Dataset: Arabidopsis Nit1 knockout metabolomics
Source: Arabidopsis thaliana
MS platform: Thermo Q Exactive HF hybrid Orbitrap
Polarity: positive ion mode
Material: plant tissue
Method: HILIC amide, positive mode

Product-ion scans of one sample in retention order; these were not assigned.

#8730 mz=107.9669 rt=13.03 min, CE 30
80.050, 1.000

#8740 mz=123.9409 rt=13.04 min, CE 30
64.906, 0.495 / 80.050, 0.594 / 96.044, 1.000

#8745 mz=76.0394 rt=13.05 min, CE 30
51.558, 0.475 / 53.698, 0.524 / 55.777, 0.434 / 55.941, 0.468 / 58.065, 1.000 / 62.120, 0.486 / 76.039, 0.575

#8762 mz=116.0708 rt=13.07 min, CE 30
70.065, 1.000 / 116.071, 0.284

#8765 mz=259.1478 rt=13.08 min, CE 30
53.092, 0.095 / 62.533, 0.093 / 62.772, 0.100 / 73.696, 0.087 / 92.252, 0.101 / 94.098, 0.102 / 105.375, 0.101 / 154.969, 1.000

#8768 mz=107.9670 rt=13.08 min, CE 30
78.062, 0.551 / 80.049, 1.000 / 91.087, 0.613

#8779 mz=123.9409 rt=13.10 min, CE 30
76.036, 0.442 / 80.050, 0.646 / 83.060, 0.518 / 96.044, 1.000

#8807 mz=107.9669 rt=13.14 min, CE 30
50.014, 0.779 / 53.060, 0.671 / 80.050, 1.000 / 83.047, 0.663

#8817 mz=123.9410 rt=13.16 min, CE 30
80.049, 0.432 / 81.053, 0.585 / 89.011, 0.435 / 96.045, 1.000

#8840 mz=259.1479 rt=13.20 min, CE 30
58.601, 0.129 / 63.610, 0.154 / 78.011, 0.120 / 93.324, 0.134 / 93.704, 0.119 / 94.388, 0.121 / 97.171, 0.122 / 98.991, 0.164 / 100.475, 0.138 / 131.721, 0.120 / 141.753, 0.127 / 154.969, 1.000 / 218.462, 0.328

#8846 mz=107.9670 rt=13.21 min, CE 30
53.149, 0.408 / 68.594, 0.410 / 80.050, 1.000 / 81.682, 0.525

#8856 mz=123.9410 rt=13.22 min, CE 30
78.921, 0.509 / 80.049, 0.583 / 83.061, 1.000 / 96.044, 0.810

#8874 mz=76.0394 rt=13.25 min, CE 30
55.836, 0.791 / 58.065, 0.988 / 59.638, 0.801 / 76.040, 1.000

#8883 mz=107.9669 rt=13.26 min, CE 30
80.050, 1.000

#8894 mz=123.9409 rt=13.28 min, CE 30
71.934, 0.811 / 83.061, 0.952 / 96.044, 1.000

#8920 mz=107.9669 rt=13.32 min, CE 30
55.017, 0.536 / 80.049, 1.000 / 88.058, 0.548

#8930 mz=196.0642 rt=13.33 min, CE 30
81.070, 0.260 / 84.045, 0.297 / 95.086, 0.252 / 196.065, 1.000

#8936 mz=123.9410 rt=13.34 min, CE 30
67.954, 0.588 / 83.061, 0.790 / 84.911, 0.676 / 96.044, 1.000

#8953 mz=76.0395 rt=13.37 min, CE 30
53.482, 0.459 / 58.066, 1.000 / 76.039, 0.659

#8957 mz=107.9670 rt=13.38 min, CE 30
53.104, 0.683 / 54.524, 0.588 / 58.205, 0.632 / 75.855, 0.656 / 80.050, 1.000

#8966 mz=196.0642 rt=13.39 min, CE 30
81.070, 0.250 / 84.045, 0.283 / 95.086, 0.275 / 196.064, 1.000

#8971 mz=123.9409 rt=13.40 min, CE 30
80.049, 0.911 / 85.920, 0.758 / 96.044, 1.000

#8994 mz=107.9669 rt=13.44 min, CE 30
80.050, 1.000 / 89.659, 0.497

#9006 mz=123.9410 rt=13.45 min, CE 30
96.045, 1.000

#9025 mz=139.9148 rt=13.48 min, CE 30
55.341, 0.924 / 59.671, 1.000 / 65.947, 0.915

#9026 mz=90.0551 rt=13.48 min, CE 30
72.081, 1.000 / 90.055, 0.130

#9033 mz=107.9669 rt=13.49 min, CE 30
68.960, 0.620 / 80.050, 1.000 / 80.083, 0.647

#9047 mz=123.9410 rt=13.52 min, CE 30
80.049, 1.000 / 83.061, 0.833

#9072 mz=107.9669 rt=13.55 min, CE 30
50.229, 0.556 / 80.050, 1.000 / 83.024, 0.471

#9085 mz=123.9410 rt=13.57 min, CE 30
75.073, 0.527 / 80.050, 0.975 / 96.044, 1.000

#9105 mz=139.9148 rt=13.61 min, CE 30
59.784, 0.739 / 62.435, 0.679 / 68.474, 0.626 / 116.972, 1.000

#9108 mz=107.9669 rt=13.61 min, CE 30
69.317, 0.793 / 80.050, 1.000 / 90.554, 0.899 / 91.345, 0.693

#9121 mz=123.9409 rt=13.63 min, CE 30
54.996, 0.744 / 83.060, 1.000 / 84.052, 0.808 / 96.044, 0.867

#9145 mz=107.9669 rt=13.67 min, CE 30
65.586, 0.533 / 80.050, 1.000

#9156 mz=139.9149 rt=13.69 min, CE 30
60.405, 1.000 / 109.300, 0.963

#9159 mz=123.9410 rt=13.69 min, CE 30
61.903, 0.495 / 86.912, 0.484 / 96.045, 1.000

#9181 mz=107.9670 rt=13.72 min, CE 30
80.050, 1.000

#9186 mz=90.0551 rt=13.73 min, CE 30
72.081, 1.000

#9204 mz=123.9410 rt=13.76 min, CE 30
124.040, 1.000 / 124.059, 0.220 / 124.077, 0.085 / 124.087, 0.603 / 124.113, 0.081

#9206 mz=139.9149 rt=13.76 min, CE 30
56.519, 0.694 / 91.605, 0.653 / 116.972, 1.000

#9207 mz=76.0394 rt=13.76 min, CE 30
76.039, 1.000

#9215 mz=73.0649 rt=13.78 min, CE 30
55.055, 1.000 / 73.065, 0.247

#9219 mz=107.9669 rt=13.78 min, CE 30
53.981, 0.802 / 80.050, 1.000

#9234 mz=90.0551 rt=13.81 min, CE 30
72.081, 1.000

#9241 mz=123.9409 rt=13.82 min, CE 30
51.063, 0.864 / 69.001, 1.000 / 71.946, 0.937 / 96.044, 0.982

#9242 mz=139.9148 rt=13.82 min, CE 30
85.092, 1.000 / 112.104, 0.874 / 115.114, 0.857

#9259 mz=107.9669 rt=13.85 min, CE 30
51.204, 1.000

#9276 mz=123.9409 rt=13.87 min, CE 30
63.971, 0.766 / 96.045, 1.000

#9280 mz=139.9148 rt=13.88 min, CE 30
51.839, 0.771 / 52.038, 0.778 / 66.271, 0.778 / 70.274, 0.874 / 86.894, 1.000 / 106.658, 0.985 / 116.972, 0.946

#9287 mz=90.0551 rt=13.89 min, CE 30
72.081, 1.000

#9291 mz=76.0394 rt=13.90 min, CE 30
58.065, 1.000 / 76.039, 0.931

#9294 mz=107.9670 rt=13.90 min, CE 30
75.930, 1.000 / 77.953, 0.956 / 82.985, 0.761

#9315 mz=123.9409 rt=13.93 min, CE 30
102.919, 1.000

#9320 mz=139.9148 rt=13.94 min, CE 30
55.021, 0.806 / 68.346, 0.852 / 69.368, 1.000 / 102.060, 0.772 / 104.383, 1.000 / 116.972, 0.922

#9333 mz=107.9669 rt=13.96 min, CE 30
59.091, 0.562 / 80.049, 1.000

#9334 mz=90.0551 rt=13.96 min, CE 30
72.081, 1.000

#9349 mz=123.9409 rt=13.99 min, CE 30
95.936, 0.982 / 96.044, 1.000

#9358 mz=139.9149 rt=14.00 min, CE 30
55.435, 0.760 / 79.111, 1.000 / 83.135, 0.884 / 116.914, 0.919

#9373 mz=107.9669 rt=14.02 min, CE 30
80.050, 1.000 / 85.430, 0.422 / 90.382, 0.407 / 93.568, 0.390 / 95.835, 0.410

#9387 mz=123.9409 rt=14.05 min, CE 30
96.044, 1.000 / 105.032, 0.686

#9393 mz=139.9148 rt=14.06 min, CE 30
53.221, 0.800 / 58.472, 0.651 / 79.108, 0.779 / 106.468, 1.000 / 116.972, 0.990

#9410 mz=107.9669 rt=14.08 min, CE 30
80.050, 1.000 / 95.994, 0.573 / 101.049, 0.598 / 102.870, 0.631

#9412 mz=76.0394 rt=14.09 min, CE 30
57.324, 0.646 / 61.531, 0.638 / 62.375, 0.644 / 76.039, 1.000

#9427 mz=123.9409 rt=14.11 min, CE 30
96.045, 1.000

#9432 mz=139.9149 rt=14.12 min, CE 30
55.334, 1.000 / 66.463, 0.799 / 67.597, 0.984 / 88.254, 0.890 / 115.882, 0.850

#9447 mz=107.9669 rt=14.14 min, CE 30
66.844, 0.853 / 68.747, 0.781 / 79.843, 0.884 / 80.049, 1.000

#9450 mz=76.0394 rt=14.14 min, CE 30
58.065, 1.000 / 62.158, 0.740 / 64.769, 0.953 / 69.053, 0.774

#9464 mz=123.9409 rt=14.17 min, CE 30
124.039, 1.000 / 124.077, 0.090 / 124.087, 0.699 / 124.112, 0.060

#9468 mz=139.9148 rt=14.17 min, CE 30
52.498, 0.912 / 54.972, 1.000 / 55.830, 0.889 / 78.738, 0.951 / 107.336, 0.909 / 108.236, 0.907

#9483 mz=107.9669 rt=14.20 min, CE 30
80.050, 1.000

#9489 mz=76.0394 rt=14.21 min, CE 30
50.714, 0.829 / 52.645, 1.000 / 59.781, 0.981

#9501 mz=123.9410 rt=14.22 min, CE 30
50.056, 0.919 / 83.108, 1.000

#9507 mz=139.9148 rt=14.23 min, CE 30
55.977, 0.948 / 137.986, 1.000

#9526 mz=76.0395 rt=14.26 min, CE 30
55.629, 0.658 / 57.506, 0.747 / 58.066, 0.821 / 60.183, 0.766 / 71.284, 0.714 / 76.039, 1.000

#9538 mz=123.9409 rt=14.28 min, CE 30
53.919, 0.891 / 97.945, 1.000

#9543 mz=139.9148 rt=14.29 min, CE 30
68.725, 0.733 / 87.268, 0.769 / 116.971, 1.000

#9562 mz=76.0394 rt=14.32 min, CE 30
50.479, 0.535 / 76.039, 1.000

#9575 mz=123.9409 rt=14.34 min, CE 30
69.927, 1.000

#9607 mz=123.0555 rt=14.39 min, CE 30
80.050, 0.140 / 123.055, 1.000

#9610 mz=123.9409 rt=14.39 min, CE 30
124.039, 1.000 / 124.077, 0.094 / 124.087, 0.628 / 124.113, 0.082

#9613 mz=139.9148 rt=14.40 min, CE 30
68.684, 0.597 / 81.858, 0.787 / 116.972, 1.000

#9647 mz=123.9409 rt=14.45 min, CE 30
70.973, 0.853 / 80.049, 0.786 / 96.044, 1.000 / 99.067, 0.835

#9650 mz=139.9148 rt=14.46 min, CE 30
53.224, 0.941 / 66.999, 0.839 / 111.816, 0.931 / 116.972, 1.000

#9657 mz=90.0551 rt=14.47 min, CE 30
72.081, 1.000 / 90.055, 0.229

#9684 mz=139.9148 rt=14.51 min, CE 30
51.443, 0.424 / 52.431, 0.483 / 97.922, 0.498 / 116.972, 1.000

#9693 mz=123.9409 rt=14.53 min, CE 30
73.012, 0.661 / 83.060, 1.000 / 98.984, 0.735

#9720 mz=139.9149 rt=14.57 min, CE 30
94.066, 0.663 / 116.972, 1.000 / 127.859, 0.573

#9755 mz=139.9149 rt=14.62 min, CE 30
52.886, 0.587 / 59.159, 0.559 / 90.992, 0.521 / 100.474, 0.487 / 116.972, 1.000 / 121.486, 0.549

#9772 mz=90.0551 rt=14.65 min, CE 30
72.081, 1.000

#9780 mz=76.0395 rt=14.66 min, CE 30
50.238, 0.429 / 76.039, 1.000

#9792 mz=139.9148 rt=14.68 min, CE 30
57.947, 0.367 / 67.298, 0.355 / 74.662, 0.355 / 99.762, 0.406 / 116.972, 1.000 / 135.433, 0.447
